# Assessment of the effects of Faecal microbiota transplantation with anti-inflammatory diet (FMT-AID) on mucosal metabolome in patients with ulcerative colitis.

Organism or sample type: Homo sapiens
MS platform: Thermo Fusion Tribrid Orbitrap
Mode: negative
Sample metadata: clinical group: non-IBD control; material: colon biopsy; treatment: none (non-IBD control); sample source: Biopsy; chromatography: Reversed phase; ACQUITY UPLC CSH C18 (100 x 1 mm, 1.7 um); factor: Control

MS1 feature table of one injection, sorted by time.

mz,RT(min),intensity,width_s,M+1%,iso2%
176.960,7.18,1.6e4,315,-,-
89.034,7.18,1.2e4,30,-,-
116.914,7.18,8.0e3,96,-,-
288.937,7.18,6.3e3,36,-,-
206.973,7.21,3.2e4,245,-,-
401.204,7.21,2.5e4,9,-,-
659.254,7.21,1.3e4,30,-,-
330.921,7.21,1.0e4,87,-,-
184.950,7.21,6.8e3,82,-,-
373.209,7.23,8.8e4,11,-,-
199.059,7.23,2.9e4,11,-,-
216.049,7.23,1.4e4,9,-,-
257.103,7.23,7.8e3,11,-,-
627.123,7.23,6.7e3,9,-,-
270.971,7.23,5.8e3,23,-,-
91.001,7.26,3.4e4,9,-,-
243.135,7.26,3.0e4,16,-,-
293.115,7.26,3.0e4,12,-,-
89.025,7.26,1.7e4,27,-,-
96.961,7.26,8.5e3,12,-,-
100.935,7.26,7.4e3,12,-,-
360.193,7.26,7.3e3,7,-,-
427.257,7.26,7.0e3,11,-,-
144.045,7.29,7.5e4,20,-,-
528.229,7.29,2.7e4,9,-,-
186.077,7.29,1.4e4,382,-,-
502.252,7.29,1.0e4,7,-,-
784.151,7.29,9.2e3,71,-,-
132.948,7.29,7.3e3,30,-,-
397.246,7.29,5.7e3,9,-,-
230.956,7.32,6.6e4,256,-,-
746.337,7.32,6.3e4,11,35,-
598.321,7.32,1.7e4,9,-,-
536.320,7.32,1.7e4,9,-,-
525.304,7.32,1.5e4,7,-,-
701.301,7.32,1.4e4,14,-,-
427.219,7.32,1.4e4,9,-,-
328.224,7.32,1.2e4,7,-,-
137.036,7.32,5.4e3,12,-,-
256.029,7.35,2.4e4,131,-,-
696.358,7.35,1.9e4,9,-,-
177.957,7.35,1.7e4,204,-,-
615.300,7.35,1.3e4,9,-,-
812.378,7.35,9.9e3,11,-,-
154.996,7.35,6.4e3,25,-,-
237.062,7.35,6.3e3,9,-,-
415.220,7.35,6.1e3,20,-,-
528.268,7.38,4.7e4,7,-,-
659.305,7.38,1.2e4,7,-,-
506.190,7.38,1.1e4,12,-,-
113.061,7.38,9.9e3,210,-,-
112.972,7.38,7.7e3,99,-,-
114.056,7.38,7.5e3,66,-,-
391.199,7.41,2.9e4,9,-,-
321.095,7.41,2.8e4,11,-,-
436.173,7.41,2.5e4,14,28,-
203.093,7.41,2.2e4,12,-,-
205.035,7.41,8.4e3,64,-,-
95.025,7.41,8.1e3,144,-,-
174.930,7.41,6.7e3,20,-,-
444.247,7.41,6.6e3,9,-,-
130.983,7.41,6.5e3,55,-,-
237.917,7.41,6.3e3,11,-,-
85.029,7.41,5.7e3,7,-,-
445.213,7.44,4.0e4,7,-,-
172.098,7.44,2.4e4,28,-,-
280.938,7.44,2.1e4,153,-,-
112.988,7.44,1.1e4,27,-,-
126.020,7.44,1.1e4,492,-,-
216.124,7.44,1.0e4,12,-,-
174.960,7.44,9.2e3,36,-,-
448.146,7.44,9.0e3,44,-,-
447.192,7.44,7.6e3,9,-,-
115.021,7.44,6.1e3,14,-,-
365.128,7.44,5.9e3,14,-,-
659.363,7.47,8.6e4,9,32,-
392.165,7.47,2.3e4,7,-,-
192.067,7.47,1.8e4,16,-,-
543.258,7.47,1.8e4,12,-,-
371.099,7.47,1.7e4,27,-,-
600.279,7.47,1.4e4,12,-,-
383.230,7.47,1.3e4,16,-,-
170.986,7.47,7.0e3,20,-,-
100.934,7.47,5.8e3,7,-,-
186.114,7.50,9.0e4,11,10,-
346.087,7.50,3.2e4,18,22,-
843.495,7.50,2.7e4,7,-,-
145.050,7.50,2.1e4,34,-,-
413.277,7.50,1.5e4,7,-,-
558.260,7.50,1.1e4,7,-,-
131.947,7.50,9.0e3,59,-,-
440.252,7.50,8.9e3,9,-,-
484.278,7.50,7.1e3,12,-,-
229.012,7.50,5.7e3,12,-,-
473.226,7.53,5.8e4,9,-,-
275.104,7.53,1.7e4,12,-,-
541.300,7.53,9.3e3,12,-,-
454.267,7.53,6.4e3,11,-,-
213.077,7.53,6.3e3,14,-,-
300.193,7.56,5.8e4,9,-,-
319.096,7.56,4.4e4,14,18,-
175.959,7.56,3.8e4,320,-,-
330.204,7.56,1.9e4,14,-,-
543.278,7.56,1.8e4,7,-,-
346.115,7.56,1.8e4,9,-,-
340.224,7.56,1.4e4,11,-,-
373.114,7.56,1.1e4,39,-,-
174.056,7.56,7.1e3,14,-,-
232.932,7.56,5.8e3,14,-,-
754.411,7.59,4.0e4,7,-,-
247.119,7.59,3.4e4,9,-,-
514.300,7.59,2.8e4,7,-,-
233.043,7.59,1.5e4,7,-,-
224.057,7.59,1.5e4,7,-,-
349.907,7.59,1.2e4,123,-,-
360.066,7.59,1.0e4,12,-,-
470.262,7.59,8.4e3,7,-,-
137.036,7.59,6.4e3,28,-,-
209.046,7.62,4.2e4,14,-,-
314.209,7.62,2.1e4,14,-,-
169.051,7.62,9.9e3,151,-,-
525.235,7.62,9.4e3,11,-,-
202.961,7.62,9.0e3,43,-,-
248.078,7.62,8.0e3,147,-,-
322.905,7.62,6.0e3,14,-,-
204.067,7.65,6.6e4,9,-,-
345.156,7.65,4.4e4,14,-,-
152.978,7.65,4.0e4,299,-,-
199.007,7.65,1.4e4,213,-,-
684.319,7.65,1.1e4,9,-,-
222.950,7.65,1.1e4,16,-,-
277.120,7.65,6.5e3,7,-,-
283.119,7.68,6.2e4,18,16,-
431.230,7.68,2.3e4,16,-,-
182.989,7.68,2.0e4,50,-,-
357.215,7.68,2.0e4,20,-,-
89.034,7.68,9.9e3,117,-,-
371.230,7.68,9.1e3,7,-,-
519.641,7.68,6.8e3,34,-,-
172.061,7.68,6.1e3,12,-,-
176.035,7.68,5.0e3,14,-,-
781.347,7.71,1.0e5,7,33,-
397.246,7.71,2.0e4,12,-,-
773.382,7.71,1.6e4,12,-,-
642.347,7.71,1.3e4,7,-,-
172.958,7.71,6.8e3,12,-,-
179.035,7.74,1.1e5,12,-,-
348.193,7.74,9.0e4,7,22,-
247.082,7.74,7.4e4,14,-,-
364.125,7.74,3.2e4,192,-,-
358.199,7.74,2.4e4,14,-,-
251.054,7.74,2.2e4,7,-,-
139.076,7.74,2.0e4,11,-,-
91.001,7.74,2.0e4,14,-,-
184.098,7.74,1.3e4,18,-,-
570.800,7.77,5.7e4,7,-,-
338.172,7.77,3.2e4,11,-,-
710.352,7.77,3.0e4,7,-,-
674.353,7.77,2.6e4,12,-,-
391.199,7.77,2.5e4,9,-,-
342.240,7.77,1.9e4,18,-,-
441.236,7.77,1.6e4,23,-,-
372.214,7.77,1.5e4,11,-,-
247.023,7.77,1.2e4,7,-,-
528.711,7.77,1.1e4,21,-,-
486.294,7.77,1.0e4,12,-,-
544.278,7.77,1.0e4,9,-,-
112.988,7.77,1.0e4,20,-,-
406.199,7.77,9.4e3,7,-,-
159.030,7.77,8.0e3,160,-,-
225.017,7.77,7.4e3,7,-,-
195.064,7.80,7.4e4,9,-,-
541.372,7.80,2.2e4,7,-,-
263.051,7.80,1.8e4,7,-,-
257.035,7.80,1.6e4,7,-,-
111.081,7.80,1.4e4,9,-,-
438.979,7.80,1.1e4,96,-,-
255.135,7.80,9.3e3,20,-,-
345.119,7.80,8.6e3,7,-,-
299.114,7.80,7.7e3,7,-,-
251.031,7.80,7.4e3,12,-,-
68.996,7.80,7.0e3,20,-,-
270.096,7.83,6.1e4,11,-,-
138.020,7.83,5.9e4,16,-,-
625.321,7.83,4.3e4,9,-,-
364.188,7.83,2.5e4,11,-,-
189.077,7.83,2.4e4,16,-,-
217.108,7.83,2.0e4,14,-,-
135.045,7.83,1.9e4,123,-,-
302.034,7.83,1.6e4,11,-,-
703.815,7.83,1.5e4,7,-,-
332.067,7.83,1.2e4,14,-,-
228.994,7.83,1.1e4,64,-,-
196.025,7.83,1.0e4,21,-,-
207.968,7.83,5.9e3,32,-,-
971.452,7.86,4.4e4,7,-,-
895.527,7.86,3.1e4,5,-,-
387.225,7.86,2.7e4,7,-,-
157.087,7.86,2.0e4,44,-,-
427.256,7.86,1.2e4,11,-,-
